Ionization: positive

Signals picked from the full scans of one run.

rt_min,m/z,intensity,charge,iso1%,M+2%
2.38,173.092,3.8e3,-,-,-
2.38,182.079,3.5e3,-,-,-
2.39,372.220,5.8e3,2,46,-
2.39,332.183,5.3e3,1,26,-
2.39,198.045,3.8e3,-,-,-
2.39,438.254,1.2e4,2,40,-
2.39,351.730,8.2e3,2,29,-
2.39,292.508,7.6e3,-,-,-
2.39,358.209,6.5e3,3,53,-
2.39,442.174,3.8e3,-,-,-
2.40,411.183,1.1e4,2,42,-
2.40,245.093,7.8e3,-,-,-
2.40,215.093,5.6e3,-,-,-
2.40,236.073,4.9e3,-,-,-
2.40,417.877,4.7e3,3,74,-
2.40,218.977,4.4e3,-,-,-
2.40,419.562,4.0e3,3,76,-
2.40,289.052,3.7e3,-,-,-
2.40,79.018,3.2e3,-,-,-
2.40,158.028,2.2e4,-,-,-
2.40,413.141,1.4e4,-,-,-
2.40,165.046,6.6e3,-,-,-
2.40,290.170,5.0e3,-,-,-
2.41,521.288,8.7e3,-,-,-
2.41,488.729,5.5e3,2,54,-
2.41,341.857,5.0e3,-,-,-
2.41,576.288,4.7e3,2,67,-
2.41,159.969,3.5e3,-,-,-
2.41,342.196,4.0e3,-,-,-
2.42,132.102,1.2e4,-,-,-
2.42,390.185,1.1e4,-,-,-
2.42,578.312,8.9e3,1,25,-
2.42,299.091,5.8e3,-,-,-
2.42,259.143,4.7e3,-,-,-
2.42,346.418,4.2e3,-,-,-
2.42,211.106,3.2e3,-,-,-
2.42,367.197,3.2e3,-,-,-
2.42,262.146,1.2e4,-,-,-
2.42,244.120,9.1e3,-,-,-
2.42,672.351,7.8e3,1,37,-
2.42,346.175,5.3e3,-,-,-
2.42,442.568,5.0e3,-,-,-
2.42,461.556,4.9e3,-,-,-
2.42,232.172,3.6e3,-,-,-
2.42,568.287,3.5e3,-,-,-
2.42,442.909,3.4e3,-,-,-
2.43,288.173,3.5e3,-,-,-
2.44,160.986,1.2e4,-,-,-
2.44,377.654,9.4e3,1,19,-
2.44,151.035,5.3e3,-,-,-
2.44,321.131,4.5e3,-,-,-
2.44,354.166,3.7e3,-,-,-
2.44,300.201,3.6e3,-,-,-
2.44,314.207,8.8e3,-,-,-
2.44,272.936,6.9e3,-,-,-
2.44,399.436,5.1e3,-,-,-
2.44,286.175,3.7e3,-,-,-
2.44,363.657,3.5e3,2,45,-
2.45,343.198,1.0e4,1,22,-
2.45,257.979,5.0e3,-,-,-
2.45,366.220,4.9e3,3,52,-
2.45,531.910,4.5e3,3,78,-
2.45,211.144,3.7e3,-,-,-
2.45,415.251,3.2e3,-,-,-
2.45,316.212,1.6e4,1,24,-
2.45,185.023,5.8e3,-,-,-
2.45,312.195,3.5e3,-,-,-
2.46,179.154,6.5e3,-,-,-
2.46,398.236,8.2e3,2,44,-
2.46,218.151,6.0e3,-,-,-
2.47,346.232,1.1e4,-,-,-
2.47,139.018,8.6e3,-,-,-
2.47,227.177,4.0e3,-,-,-
2.47,328.223,3.4e3,-,-,-
2.48,272.933,6.5e3,-,-,-
2.48,415.217,5.6e3,-,-,-
2.48,273.159,4.9e3,-,-,-
2.48,444.712,4.4e3,-,-,-
2.48,267.169,3.5e3,-,-,-
2.48,494.626,7.5e3,3,78,-
2.48,371.470,5.6e3,-,-,-
2.48,458.554,5.3e3,3,97,-
2.48,425.251,3.6e3,-,-,-
2.48,324.189,3.4e3,-,-,-
2.49,263.138,1.2e4,-,-,-
2.49,301.120,6.4e3,-,-,-
2.49,211.107,4.3e3,-,-,-
2.49,128.019,1.4e4,-,-,-
2.49,319.213,1.4e4,2,39,-
2.49,384.773,6.4e3,2,49,-
2.49,380.224,5.0e3,-,-,-
2.49,395.710,4.1e3,-,-,-
2.50,265.156,2.1e4,-,-,-
2.50,174.022,8.1e3,-,-,-
2.50,473.222,1.3e4,2,49,-
2.50,315.817,1.2e4,-,-,-
2.50,326.206,4.0e3,-,-,-
2.50,147.034,3.9e3,-,-,-
2.50,357.211,3.6e3,-,-,-
2.50,257.187,3.5e3,-,-,-
